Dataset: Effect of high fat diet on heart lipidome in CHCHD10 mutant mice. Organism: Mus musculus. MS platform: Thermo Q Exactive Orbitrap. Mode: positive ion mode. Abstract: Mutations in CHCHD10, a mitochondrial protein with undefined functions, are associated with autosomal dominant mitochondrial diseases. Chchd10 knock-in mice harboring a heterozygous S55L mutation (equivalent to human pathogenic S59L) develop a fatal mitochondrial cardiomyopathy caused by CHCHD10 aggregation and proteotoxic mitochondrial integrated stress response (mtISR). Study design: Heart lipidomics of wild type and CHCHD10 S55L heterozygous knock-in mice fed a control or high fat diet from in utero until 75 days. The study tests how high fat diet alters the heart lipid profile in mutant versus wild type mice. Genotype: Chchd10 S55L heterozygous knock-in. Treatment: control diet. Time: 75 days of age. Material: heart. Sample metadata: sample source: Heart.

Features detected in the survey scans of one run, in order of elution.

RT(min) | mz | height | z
6.90 | 650.4383 | 1.6e6 | 1
6.90 | 482.2614 | 6.4e5 | 1
6.90 | 570.4561 | 4.9e5 | -
6.90 | 430.3895 | 3.7e5 | 1
6.90 | 513.3184 | 2.5e5 | 1
6.92 | 694.5086 | 2.2e5 | 1
6.94 | 369.3834 | 3.0e5 | 1
6.96 | 336.3103 | 2.2e5 | -
6.98 | 676.4538 | 2.5e5 | -
7.00 | 314.3412 | 6.2e5 | 1
7.00 | 649.3639 | 4.2e5 | 1
7.00 | 478.3887 | 2.3e5 | 1
7.02 | 440.3727 | 2.8e5 | 1
7.02 | 650.4817 | 2.3e5 | 1
7.04 | 468.3079 | 7.2e5 | 1
7.06 | 464.3130 | 5.1e6 | 1
7.06 | 486.2950 | 1.1e6 | 1
7.06 | 508.2770 | 4.6e5 | 1
7.06 | 440.3133 | 3.9e5 | 1
7.10 | 420.3312 | 6.6e5 | 1
7.10 | 280.2631 | 2.8e5 | 1
7.14 | 638.4019 | 3.3e5 | 1
7.16 | 546.3523 | 2.0e6 | 1
7.16 | 482.4044 | 5.1e5 | 1
7.16 | 562.3263 | 3.4e5 | 1
7.16 | 338.3412 | 2.7e5 | 1
7.18 | 781.4786 | 2.8e5 | 1
7.18 | 466.3296 | 2.7e5 | 1
7.20 | 511.3175 | 5.5e5 | 1
7.20 | 489.3353 | 3.0e5 | 1
7.22 | 563.2649 | 3.5e5 | 1
7.24 | 270.3151 | 1.5e6 | 1
7.24 | 550.3864 | 7.4e5 | 1
7.26 | 752.0372 | 2.2e5 | 2
7.28 | 916.6560 | 3.4e5 | 1
7.31 | 480.4043 | 2.1e6 | 1
7.31 | 472.3992 | 1.3e6 | 1
7.31 | 327.3002 | 4.8e5 | 1
7.31 | 587.3484 | 2.6e5 | 1
7.33 | 326.3777 | 3.4e5 | 1
